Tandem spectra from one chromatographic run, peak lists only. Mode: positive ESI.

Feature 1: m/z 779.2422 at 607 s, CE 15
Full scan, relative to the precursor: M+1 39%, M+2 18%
masses = [118.0848,136.0608,144.0474,181.0982,184.0980,188.0932,202.1125,212.8472,237.0719,243.9151,273.1252,303.9264,305.9378,322.1849,336.8149,396.2354,421.7012,422.2160,428.0384,485.2387,539.3028,567.7938,568.7911,616.8040,665.5922,679.3304,684.7635,708.8703,711.2752,711.8809,737.6785,745.2469,755.9132,761.4705,777.1328,779.2416]
heights = [5,4,3,3,5,6,7,5,4,5,10,4,4,3,5,3,3,3,4,4,4,5,4,4,3,3,4,5,4,3,4,4,7,6,7,100]

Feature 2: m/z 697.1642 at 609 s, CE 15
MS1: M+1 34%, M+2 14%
masses = [112.0873,119.9244,123.9250,176.8738,181.0608,193.0460,193.0537,211.1447,215.1346,237.0752,307.1216,311.2941,334.8540,335.2146,338.0850,341.0180,344.0782,349.1789,355.8341,367.0028,378.6661,425.1538,425.3289,429.1655,429.6693,434.9992,473.9655,517.2478,586.7737,655.3106,669.9086,678.7951,679.1588,679.4065,695.2806,697.1641]
heights = [3,3,4,6,3,5,3,3,3,6,3,6,4,3,3,3,4,4,4,5,3,3,4,3,4,4,3,4,4,3,3,5,3,5,3,100]

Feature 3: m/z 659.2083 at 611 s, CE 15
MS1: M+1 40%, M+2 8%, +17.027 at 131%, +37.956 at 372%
masses = [109.1004,121.0281,149.0231,149.0851,150.0250,193.0494,194.0510,257.1176,297.0417,301.1373,325.0634,341.0630,342.0695,385.0892,386.0951,533.0955,533.1048,534.1154,641.2070,659.2078]
heights = [5,18,100,3,8,58,4,5,3,4,3,21,6,12,5,5,5,2,3,44]

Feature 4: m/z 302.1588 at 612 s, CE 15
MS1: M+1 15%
masses = [109.0621,113.0565,120.0804,121.0283,128.0333,136.0369,136.1098,137.0693,139.0403,141.1027,144.0971,149.0229,152.0418,155.0778,156.0765,161.1102,164.0800,166.0653,192.0650,193.0445,193.0504,195.0600,197.0798,199.0298,200.9560,201.1010,202.1040,205.1471,212.2349,212.2425,213.2356,240.2283,241.2330,245.1120,246.0803,259.0279]
heights = [4,4,4,12,3,5,3,4,3,4,6,100,3,5,7,5,3,4,5,19,9,6,5,4,5,3,3,4,61,20,10,5,4,9,4,4]

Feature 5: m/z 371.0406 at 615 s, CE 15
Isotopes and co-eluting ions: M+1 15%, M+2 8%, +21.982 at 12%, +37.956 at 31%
masses = [119.0345,136.0616,137.0656,154.0309,200.0368,268.2596]
heights = [10,100,4,3,2,3]

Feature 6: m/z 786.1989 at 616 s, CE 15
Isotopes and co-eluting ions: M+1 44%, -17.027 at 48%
masses = [121.0282,149.0231,150.0262,193.0491,194.0527,341.0628,341.0706,385.0914,769.1718,770.1758,771.1746,772.1791]
heights = [4,47,4,100,14,4,3,6,77,35,7,2]

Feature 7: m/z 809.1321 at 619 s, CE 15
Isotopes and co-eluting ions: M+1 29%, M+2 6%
masses = [184.0716,250.0936,251.0943,279.0857,341.1206,341.1276,342.1277,359.1370,381.1151,418.0709,443.0673,444.0523,461.0804,462.0844,463.0877,479.0916,809.1279]
heights = [3,18,4,4,2,3,3,3,5,5,3,2,100,41,7,9,10]

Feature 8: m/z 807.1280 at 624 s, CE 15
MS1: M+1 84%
masses = [250.0936,279.0821,341.1256,381.1128,418.0706,461.0810,462.0826,463.0910,479.0936,557.0967,807.1295]
heights = [16,3,3,5,4,100,16,2,5,2,68]

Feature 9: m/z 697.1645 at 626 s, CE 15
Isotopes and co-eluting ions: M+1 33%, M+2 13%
masses = [135.0882,136.0733,172.0757,207.0139,216.1353,220.0662,240.1373,253.8634,264.2633,273.1000,379.3212,391.1770,414.9563,429.9407,436.7417,449.2402,467.2567,473.7335,503.3251,505.2440,516.7200,517.2759,533.7982,538.7153,546.4923,558.1572,570.2004,587.3962,591.7908,602.8666,649.2952,659.0405,678.3300,682.2432,697.1567,697.1738]
heights = [4,4,4,4,6,4,8,6,5,4,4,4,4,5,4,6,6,5,4,5,4,5,5,4,4,4,5,4,7,4,4,6,4,4,100,80]

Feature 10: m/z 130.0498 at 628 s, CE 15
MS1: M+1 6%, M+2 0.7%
masses = [126.2700,130.0506]
heights = [23,100]

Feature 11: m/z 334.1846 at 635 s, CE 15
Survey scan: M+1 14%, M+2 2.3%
masses = [109.0649,110.0666,111.0430,113.0583,119.0469,120.0534,120.0828,127.0742,127.0788,130.0508,136.0748,137.0590,138.0642,140.0142,144.1015,149.0251,155.0688,155.0919,184.0878,193.0470,193.0537,211.0987,213.0984,213.1887,215.0878,226.1089,227.1096,239.0906,241.2709,256.1173,289.0734,316.1352,319.2371,328.0912,334.1811,334.1877]
heights = [100,8,15,4,6,4,4,4,4,3,2,91,8,2,13,6,16,3,6,3,3,4,4,2,5,3,3,4,5,4,2,3,2,2,21,24]

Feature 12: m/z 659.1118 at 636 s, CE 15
masses = [109.1021,121.0268,121.0298,139.0400,149.0233,150.0251,150.0295,193.0495,193.0737,194.0482,194.0544,237.0809,239.1071,257.1159,301.1427,326.0735,341.0627,342.0539,342.0670,385.0897,467.1710,493.1828,533.1010,533.1115,534.1050,659.1192]
heights = [9,11,19,3,100,5,8,57,2,4,10,4,2,5,6,2,30,2,5,21,2,4,12,3,6,2]

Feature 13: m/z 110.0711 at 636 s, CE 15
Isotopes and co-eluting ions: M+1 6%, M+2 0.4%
masses = [110.0715]
heights = [100]

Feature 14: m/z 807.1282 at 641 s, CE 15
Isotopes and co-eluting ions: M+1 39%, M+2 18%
masses = [120.0819,130.0502,148.0607,149.0229,162.0225,184.0714,193.0507,194.0523,301.1388,308.0939,381.1070,382.1764,392.0309,428.7495,461.0732,461.0897,462.0882,504.1751,581.2553,603.4006,607.3872,618.2872,624.3401,667.9442,688.2739,706.5797,724.9648,746.3309,751.1202,752.1302,762.3120,782.7845,792.2907,794.0140,800.5465,807.1275]
heights = [1,2,1,4,1,3,3,2,2,1,1,1,1,1,4,3,2,1,2,1,1,1,2,2,2,2,2,1,2,2,1,1,1,2,2,100]

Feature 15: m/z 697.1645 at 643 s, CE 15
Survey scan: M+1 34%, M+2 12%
masses = [136.0627,156.0769,212.1230,233.1416,250.0957,251.1492,269.9504,297.9461,302.1573,309.1920,311.2822,323.2110,327.2306,348.1949,350.9824,397.2199,405.1053,406.7431,414.1957,419.9354,429.1118,430.2307,438.0546,465.9875,472.1277,499.7656,504.2747,511.0743,544.0752,576.8904,607.8154,649.7320,668.3408,668.5274,689.7020,697.1633]
heights = [4,2,2,3,3,2,2,2,2,2,3,3,2,2,7,2,2,2,3,2,2,3,2,2,3,2,3,2,2,2,2,3,2,4,2,100]

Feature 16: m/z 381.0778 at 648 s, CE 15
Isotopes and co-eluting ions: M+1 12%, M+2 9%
masses = [119.0340,120.0429,121.0273,122.0958,127.0735,134.0274,136.0627,139.0364,149.0236,159.0907,162.0733,175.0405,178.0903,179.0236,181.0247,183.1146,185.0964,192.0517,193.0496,193.1019,214.0089,215.0268,224.0743,229.1341,238.1298,252.0679,290.0154,297.0413,305.1090,316.1715,321.0095,324.9879,336.1664,341.0516,341.0633,381.0773]
heights = [3,4,21,4,4,4,46,4,78,3,6,5,3,3,3,4,6,5,100,4,3,8,4,4,4,5,3,5,4,4,4,3,4,8,46,3]

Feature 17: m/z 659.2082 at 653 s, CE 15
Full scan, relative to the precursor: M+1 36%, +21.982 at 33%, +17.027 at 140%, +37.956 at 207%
masses = [109.1012,121.0285,122.0346,139.0375,149.0236,150.0272,193.0489,194.0544,221.0215,237.0726,237.0774,257.1159,258.1188,268.9790,286.9940,301.1432,313.0716,341.0651,342.0710,385.0770,385.0901,386.0972,429.1135,493.1841,533.0996,533.1123,534.1061,659.2104]
heights = [5,19,3,3,100,11,66,6,3,10,4,6,3,2,3,6,3,30,7,2,9,2,3,5,3,3,3,53]

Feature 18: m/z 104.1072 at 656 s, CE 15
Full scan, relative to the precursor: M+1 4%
masses = [104.1078]
heights = [100]

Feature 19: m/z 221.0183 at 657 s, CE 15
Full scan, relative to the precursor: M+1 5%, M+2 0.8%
masses = [103.0538,126.0479,135.0690,138.0804,176.0410,207.0339,207.1486,221.0159]
heights = [23,14,16,33,15,15,15,100]

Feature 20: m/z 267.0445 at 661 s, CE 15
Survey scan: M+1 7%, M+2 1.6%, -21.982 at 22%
masses = [104.9922,105.9942,107.0073,116.9937,118.9050,119.0059,130.0212,131.0040,131.0094,131.9781,132.9805,147.0014,158.0172,164.1151,169.0454,177.0120,186.9093,186.9141,191.0396,213.0284,226.9096,228.0179,267.0446]
heights = [100,4,12,9,2,14,3,3,5,37,3,9,3,2,5,11,9,9,2,4,2,7,15]

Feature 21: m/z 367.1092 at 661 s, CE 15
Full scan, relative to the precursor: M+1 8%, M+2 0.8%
masses = [126.9743,154.9685,164.9248,177.0137,186.9114,203.0524,204.0547,205.0544,241.1550,305.0850,306.0797,306.0860,306.0937,307.0869,308.0913,348.0934,348.1013,349.0981,367.1084]
heights = [3,2,4,1,1,9,6,2,2,3,3,5,3,11,1,4,2,1,100]

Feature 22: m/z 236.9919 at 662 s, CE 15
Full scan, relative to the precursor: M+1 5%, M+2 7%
masses = [104.9955,116.0695,121.0259,122.0354,124.9993,149.0221,155.1146,156.0919,176.9869,176.9925,178.0779,193.0477,194.9999,195.0075,195.2128,196.1116,198.0470,209.1008,219.9871]
heights = [13,8,9,28,11,54,14,14,7,28,10,11,61,100,7,13,11,13,8]

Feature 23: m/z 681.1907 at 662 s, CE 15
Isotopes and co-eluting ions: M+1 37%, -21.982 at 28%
masses = [104.9909,104.9949,128.9529,147.0652,164.9198,164.9272,164.9317,198.9709,198.9770,207.0310,215.0328,220.9552,221.0807,245.0622,267.0007,292.8693,292.8828,305.0827,341.0113,341.0190,341.9235,355.0686,398.8393,398.8479,426.8910,429.0796,438.8268,599.1122,600.1184,601.1136,627.8126,681.1907]
heights = [1,1,6,1,1,1,1,1,1,1,1,1,1,1,2,1,1,1,1,3,2,1,1,1,1,1,1,13,3,1,1,100]

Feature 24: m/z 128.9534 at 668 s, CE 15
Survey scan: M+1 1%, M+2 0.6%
masses = [116.7652]
heights = [100]

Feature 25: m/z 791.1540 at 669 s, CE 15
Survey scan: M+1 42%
masses = [128.9525,207.0658,380.8749,674.0347,791.1545]
heights = [2,1,1,2,100]

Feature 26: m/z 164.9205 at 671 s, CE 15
masses = [165.0670]
heights = [100]

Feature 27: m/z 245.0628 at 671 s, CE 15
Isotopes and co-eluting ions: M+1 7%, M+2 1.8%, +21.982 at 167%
masses = [118.0419,118.0893,121.0822,125.0715,135.0522,137.0687,137.0738,137.0832,149.0721,150.0659,150.0755,158.0806,159.0031,164.9196,166.0728,171.9007,186.9147,194.9899,205.0870,208.0345,210.0089,215.1166,225.0490]
heights = [56,35,16,77,21,51,16,26,100,29,18,44,19,20,23,45,21,36,22,16,21,38,27]

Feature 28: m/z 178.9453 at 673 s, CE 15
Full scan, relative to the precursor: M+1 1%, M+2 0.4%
masses = [101.1109,107.1402,108.0582,113.0608,114.0829,116.1190,117.0322,118.0416,122.8504,125.9265,126.8823,129.9884,132.1777,133.8640,134.9002,136.1342,139.8232,139.9641,142.8932,143.0077,144.0804,147.8360,148.9351,152.1793,155.1491,164.0550,169.8949,171.0821,177.0695,177.1836,178.9463]
heights = [2,3,3,3,3,3,6,6,3,2,2,2,5,4,2,3,4,4,2,5,3,4,100,4,2,3,4,3,3,2,28]

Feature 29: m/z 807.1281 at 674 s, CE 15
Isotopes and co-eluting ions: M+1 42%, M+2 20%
masses = [128.9539,163.0390,164.9306,178.9407,178.9453,193.0488,237.0749,266.8803,301.1487,302.1492,319.1541,365.1037,385.0883,409.1673,426.9772,480.8599,490.8539,529.9233,582.9316,582.9455,603.9686,603.9844,646.8124,694.9243,695.9915,696.0126,714.3029,734.8240,738.2919,740.3094,749.0491,778.3258,795.3755,802.5972,805.4347,807.1278]
heights = [7,3,3,4,14,3,9,4,4,5,3,3,4,3,3,4,3,3,9,8,3,3,12,5,4,10,4,3,3,3,3,4,3,3,3,100]

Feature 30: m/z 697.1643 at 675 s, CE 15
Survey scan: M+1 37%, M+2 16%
masses = [104.9941,128.9532,164.9298,178.9466,207.0646,237.0783,238.0729,293.0047,311.2822,334.8997,340.2845,354.1375,365.0999,372.0120,390.8707,539.8281,549.1607,587.0334,613.7290,613.7777,630.3298,632.7470,638.7977,652.2936,653.3256,656.0581,656.1163,663.3378,664.7800,664.8740,667.1581,668.3115,678.8577,680.9735,697.1636]
heights = [7,90,12,42,15,7,7,9,6,24,7,7,9,7,7,7,7,8,8,7,8,7,8,7,6,7,7,7,9,11,7,7,9,8,100]

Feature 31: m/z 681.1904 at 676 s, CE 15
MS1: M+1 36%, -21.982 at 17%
masses = [128.9545,144.9272,164.9298,178.9460,186.9131,193.0492,207.0335,215.0307,221.0835,266.9974,281.0502,341.0173,355.0700,400.9836,429.0870,599.1122,600.1151,601.1133,681.1906]
heights = [1,1,1,1,1,1,1,1,1,1,1,4,2,1,1,10,4,1,100]

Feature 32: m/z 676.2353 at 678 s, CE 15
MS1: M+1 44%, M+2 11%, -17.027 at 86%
masses = [109.1006,121.0281,128.9553,142.9467,149.0229,150.0266,180.8974,186.9123,193.0489,194.0527,239.1052,257.1162,301.1425,302.1430,341.0623,341.0701,342.0631,385.0916,386.0905,414.0086,414.0176,429.9906,451.9687,493.1743,493.1885,494.1883,533.1011,533.1147,548.2261,641.1858,641.2010,642.2068,643.2048,659.2092,660.2126,661.2128]
heights = [10,24,5,3,100,9,3,3,64,6,3,18,51,4,31,10,5,53,16,3,3,7,3,5,3,3,14,11,3,3,8,4,3,99,32,7]

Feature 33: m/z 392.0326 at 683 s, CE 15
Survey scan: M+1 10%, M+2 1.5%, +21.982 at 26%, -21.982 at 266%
masses = [121.0285,124.9370,127.0330,142.9482,146.9806,149.0212,180.0245,186.1065,256.9763,256.9840,272.0760,290.0845,291.0887,292.0917,374.0204,374.4389,375.0243,392.0273,392.0381]
heights = [2,68,9,16,2,2,6,6,9,3,3,53,6,3,100,2,13,22,21]

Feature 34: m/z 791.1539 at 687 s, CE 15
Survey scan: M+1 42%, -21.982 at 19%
masses = [129.1002,136.0773,142.9456,164.8481,198.9742,216.9843,238.9660,288.8639,318.9332,366.9678,410.9776,490.4010,540.7837,547.7681,620.9375,626.9440,650.6334,668.5328,672.4011,716.3397,716.6614,732.8196,733.5629,750.3330,761.6743,791.1544]
heights = [1,1,1,1,9,5,1,1,1,1,1,1,1,1,1,1,1,1,1,1,1,1,1,1,1,100]

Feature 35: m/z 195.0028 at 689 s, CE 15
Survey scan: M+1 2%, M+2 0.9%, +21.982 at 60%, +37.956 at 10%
masses = [100.9000,101.8700,102.0383,103.0553,109.0745,109.0789,112.9532,114.9514,119.0153,119.0610,120.0813,123.0297,124.0515,128.9706,129.0666,131.1411,131.8362,134.0955,134.9413,137.0307,137.8772,137.9625,149.9553,150.9316,151.1230,151.1573,155.8271,156.0106,157.8175,169.2089,173.0020,176.0556,177.0433,177.1518,180.0601,188.0730]
heights = [40,48,33,79,38,60,33,65,33,46,38,34,35,50,48,52,49,33,100,62,35,69,50,46,38,69,38,33,33,46,33,50,33,73,75,40]

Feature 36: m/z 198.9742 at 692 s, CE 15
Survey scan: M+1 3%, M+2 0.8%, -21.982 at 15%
masses = [105.0686,110.0613,110.0819,112.0388,118.0654,120.0483,121.0729,128.0625,141.1363,157.0775,160.0763,170.0688]
heights = [31,90,31,40,45,61,29,100,57,57,55,34]

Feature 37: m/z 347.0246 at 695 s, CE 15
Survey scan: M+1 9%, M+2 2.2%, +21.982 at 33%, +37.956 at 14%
masses = [119.0355,136.0620,137.0642]
heights = [9,100,8]

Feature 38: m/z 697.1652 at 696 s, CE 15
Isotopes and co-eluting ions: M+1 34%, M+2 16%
masses = [127.0843,129.1028,136.0627,138.0559,155.0783,167.0807,184.1136,193.0477,200.9350,231.0400,235.1237,263.1671,355.1581,374.9719,379.0405,400.2250,425.3213,427.9459,459.2175,469.1267,493.6910,576.3186,577.1260,584.8328,605.8107,610.1590,610.9313,621.1616,639.5735,653.6252,654.6110,666.1637,669.9728,685.7819,688.3496,697.1624]
heights = [5,5,9,7,5,5,5,11,9,4,4,4,4,4,5,5,6,7,6,4,5,4,4,5,6,4,5,7,4,7,4,4,5,7,4,100]

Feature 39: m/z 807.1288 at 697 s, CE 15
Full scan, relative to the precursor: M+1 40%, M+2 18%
masses = [104.9189,110.0714,113.0333,116.8692,126.0492,126.0565,133.0860,136.0615,138.1793,149.0226,152.0858,184.0726,184.1001,237.0742,263.1397,284.1402,301.1474,341.0603,393.4720,429.1192,461.0558,535.8014,594.7789,628.9048,635.2549,698.5407,720.6821,748.2216,753.6408,761.0641,781.7861,783.7120,787.3615,792.1187,800.9316,807.1281]
heights = [2,4,2,2,2,2,2,5,2,4,3,4,2,3,2,2,4,4,2,2,3,2,2,2,3,3,2,2,2,2,2,3,3,2,3,100]

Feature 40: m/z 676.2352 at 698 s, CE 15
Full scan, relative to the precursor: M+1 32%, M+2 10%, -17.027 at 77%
masses = [109.1012,121.0277,136.0625,149.0236,150.0268,193.0489,194.0518,239.1065,257.1137,257.1198,258.1240,301.1376,301.1437,302.1432,302.1490,325.0670,341.0624,342.0637,342.0730,385.0899,386.0927,386.1012,449.1527,493.1825,493.1950,494.1859,533.0967,533.1072,534.1089,535.1094,641.1915,641.2079,642.1980,659.2095,660.2134,661.2150]
heights = [15,16,3,100,9,70,7,5,8,5,3,13,22,4,5,2,37,5,3,51,10,2,2,9,2,2,5,13,4,2,9,4,3,90,36,12]

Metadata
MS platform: Waters SYNAPT G2-S
